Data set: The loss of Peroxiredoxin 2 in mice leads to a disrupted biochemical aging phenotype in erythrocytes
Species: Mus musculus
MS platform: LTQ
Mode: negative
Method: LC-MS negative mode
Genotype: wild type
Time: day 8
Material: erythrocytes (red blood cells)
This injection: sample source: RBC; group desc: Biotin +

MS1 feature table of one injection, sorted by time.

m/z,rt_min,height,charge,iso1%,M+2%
345.2,3.84,1.0e3,-,-,-
487.9,3.84,1.0e3,-,-,-
500.4,3.85,2.0e3,-,-,-
265.0,3.85,1.5e3,-,-,-
481.9,3.86,1.4e3,-,-,-
313.2,3.87,3.2e3,-,-,-
418.9,3.87,1.2e3,-,-,-
308.0,3.87,9.7e2,-,-,-
350.6,3.87,1.9e3,-,-,-
267.1,3.88,2.0e3,-,-,-
340.8,3.88,1.9e3,1,21,-
434.6,3.88,1.3e3,-,-,-
287.2,3.88,1.3e3,-,-,-
367.5,3.88,1.3e3,-,-,-
384.6,3.88,1.3e3,-,-,-
356.6,3.89,3.2e3,-,-,-
272.8,3.89,1.6e3,-,-,-
400.4,3.89,1.4e3,-,-,-
365.3,3.89,1.3e3,-,-,-
358.7,3.89,1.0e3,-,-,-
246.1,3.90,1.3e3,-,-,-
446.0,3.90,1.2e3,-,-,-
226.2,3.90,1.1e3,-,-,-
448.4,3.90,1.1e3,-,-,-
556.2,3.90,1.0e3,-,-,-
314.3,3.91,1.3e3,-,-,-
348.7,3.91,1.0e3,-,-,-
543.2,3.91,1.0e3,-,-,-
120.3,3.91,3.0e3,-,-,-
372.8,3.91,1.8e3,-,-,-
540.4,3.91,1.3e3,-,-,-
460.6,3.91,1.1e3,-,-,-
441.8,3.91,1.1e3,-,-,-
463.0,3.91,9.5e2,-,-,-
250.1,3.92,1.6e3,-,-,-
407.9,3.92,1.4e3,-,-,-
462.3,3.92,1.1e3,-,-,-
247.0,3.92,1.0e3,-,-,-
504.4,3.92,9.5e2,-,-,-
119.1,3.93,1.2e4,-,-,-
263.1,3.93,1.0e3,-,-,-
438.7,3.93,9.8e2,-,-,-
329.3,3.94,2.2e3,-,-,-
450.4,3.94,1.2e3,-,-,-
378.5,3.94,1.3e3,-,-,-
335.4,3.94,9.7e2,-,-,-
457.3,3.94,9.5e2,-,-,-
286.6,3.95,2.2e3,-,-,-
506.8,3.95,1.1e3,-,-,-
385.7,3.95,1.1e3,-,-,-
202.3,3.96,2.4e3,-,-,-
168.1,3.96,2.1e3,-,-,-
271.2,3.96,1.8e3,-,-,-
502.7,3.96,1.2e3,-,-,-
150.1,3.97,1.2e4,-,-,-
316.7,3.97,3.8e3,-,-,-
264.5,3.97,1.5e3,-,-,-
456.5,3.97,1.3e3,-,-,-
429.2,3.97,1.1e3,-,-,-
262.4,3.97,1.1e3,-,-,-
407.0,3.97,9.9e2,-,-,-
501.9,3.97,1.4e3,-,-,-
274.3,3.97,1.2e3,-,-,-
314.5,3.97,1.1e3,-,-,-
348.4,3.97,9.7e2,-,-,-
242.2,3.98,1.2e4,-,-,-
298.2,3.98,2.1e3,-,-,-
478.1,3.98,2.0e3,-,-,-
257.2,3.98,1.9e3,-,-,-
299.2,3.98,1.5e3,-,-,-
490.2,3.98,1.4e3,-,-,-
352.8,3.98,1.2e3,-,-,-
258.5,3.98,1.1e3,-,-,-
341.2,3.99,1.4e3,-,-,-
406.5,3.99,1.2e3,-,-,-
468.7,3.99,1.2e3,-,-,-
481.2,3.99,1.1e3,-,-,-
424.4,4.00,1.3e3,-,-,-
399.6,4.00,1.2e3,-,-,-
405.5,4.00,1.1e3,-,-,-
431.1,4.00,1.0e3,-,-,-
486.8,4.00,9.6e2,-,-,-
228.2,4.00,3.2e3,-,-,-
428.2,4.00,1.7e3,-,-,-
434.0,4.00,1.5e3,-,-,-
441.4,4.00,1.4e3,-,-,-
439.4,4.00,1.2e3,-,-,-
321.4,4.00,9.6e2,-,-,-
327.0,4.01,1.6e3,-,-,-
272.4,4.01,1.6e3,-,-,-
365.2,4.01,1.2e3,-,-,-
238.1,4.01,1.2e3,-,-,-
454.6,4.01,1.1e3,-,-,-
518.5,4.01,1.0e3,-,-,-
524.7,4.01,9.9e2,-,-,-
259.1,4.02,2.4e3,-,-,-
477.8,4.02,1.5e3,-,-,-
482.1,4.02,1.4e3,-,-,-
484.6,4.02,1.2e3,-,-,-
427.4,4.02,9.8e2,-,-,-
